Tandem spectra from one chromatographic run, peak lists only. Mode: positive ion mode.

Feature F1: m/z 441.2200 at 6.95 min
59.0611[7],90.9767[100],113.0279[6],271.1583[7],327.2268[92],328.2335[10],373.2337[67],374.2413[24],387.6920[8],421.1010[7]

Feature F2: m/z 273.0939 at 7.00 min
90.9778[1],97.0657[1],115.8931[1],150.1033[2],201.1673[1],233.0787[1],273.0938[100]

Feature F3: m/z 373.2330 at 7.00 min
90.9766[100],156.0048[3],327.2264[82],328.2340[16]

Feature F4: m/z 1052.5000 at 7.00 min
86.0965[41],91.0581[5],146.9817[100],225.0438[6],299.0648[17],355.0739[8],359.0330[6],597.4922[6],780.5694[6],819.7982[4]

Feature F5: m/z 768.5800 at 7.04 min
86.0964[18],124.9999[5],146.9816[11],184.0504[3],184.0733[100],185.0768[5],226.9543[4]

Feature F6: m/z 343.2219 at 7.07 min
89.0604[4],90.9772[7],163.0770[5],258.1958[5],299.1991[20],343.2216[100]

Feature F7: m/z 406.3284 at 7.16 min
92.0633[6],135.0044[23],203.0666[8],242.0523[6],299.1325[5],346.6860[6],360.3245[70],361.3315[21],406.3284[100]

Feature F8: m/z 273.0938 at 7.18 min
139.9619[1],150.1048[3],164.9323[1],233.0786[1],273.0936[100]

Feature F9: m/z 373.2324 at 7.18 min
90.9765[96],162.7992[3],177.8498[4],212.8258[4],224.9943[3],245.8273[4],327.2260[100],328.2360[19],329.2450[4],373.2375[20]

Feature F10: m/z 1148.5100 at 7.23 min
79.9611[5],86.0972[35],146.9817[100],184.0757[24],211.8765[5],283.1008[6],309.8815[5],834.3310[6],1128.4620[7]

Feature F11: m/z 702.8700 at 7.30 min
66.0875[4],90.9764[80],106.9034[4],155.8370[4],158.9639[86],184.0745[15],226.9514[100],294.9413[17],434.0063[5]

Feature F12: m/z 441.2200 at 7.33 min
59.0611[9],83.0346[6],90.9766[100],96.9446[6],100.0992[5],271.1575[6],327.2264[79],328.2331[10],373.2314[61],374.2423[22]

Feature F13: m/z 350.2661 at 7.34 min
63.0239[7],304.2598[93],305.2683[15],311.1282[10],350.2662[100]

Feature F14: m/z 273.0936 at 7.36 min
63.9408[1],88.0760[1],90.9772[1],150.1046[4],219.0568[1],229.0996[1],273.0937[100]

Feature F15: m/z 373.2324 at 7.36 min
90.9766[100],201.9379[4],314.9857[4],327.2261[98],328.2346[18],373.2363[27]

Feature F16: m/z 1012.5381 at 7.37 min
86.0964[35],91.0583[16],109.1023[5],146.9819[100],237.0831[16],299.0644[8],355.0742[6],625.5200[7],626.5359[5],808.5994[5]

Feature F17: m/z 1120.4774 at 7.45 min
86.0971[39],146.9816[100],597.4956[10],707.6839[7],781.5698[7],810.9495[7],868.0950[8]

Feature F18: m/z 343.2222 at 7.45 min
90.8777[7],90.9772[13],107.9676[7],145.8671[6],169.0331[5],299.1978[17],343.2217[100]

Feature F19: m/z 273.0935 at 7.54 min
66.0064[1],88.0760[1],150.1041[3],233.0782[1],273.0937[100]

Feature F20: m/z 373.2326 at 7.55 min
65.0616[3],90.9765[100],93.9068[4],121.8341[4],185.1112[4],327.2259[96],328.2349[23]

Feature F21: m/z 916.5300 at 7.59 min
71.0863[4],81.0706[3],86.0964[37],95.0862[4],146.9818[100],597.4872[12],599.5079[3],721.4880[3],780.5646[9]

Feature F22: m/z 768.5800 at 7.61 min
86.0964[14],125.0013[3],146.9817[11],184.0504[4],184.0733[100],185.0773[5]

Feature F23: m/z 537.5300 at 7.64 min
281.2943[41],282.2497[4],282.2830[100],283.2822[21],299.3043[28],300.3098[5]

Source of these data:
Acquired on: Q Exactive
Preparation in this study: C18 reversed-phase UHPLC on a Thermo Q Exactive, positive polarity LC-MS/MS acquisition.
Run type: standard
Method: C18 RP-UHPLC, positive mode, Q Exactive
Project: ONR HumanStudy
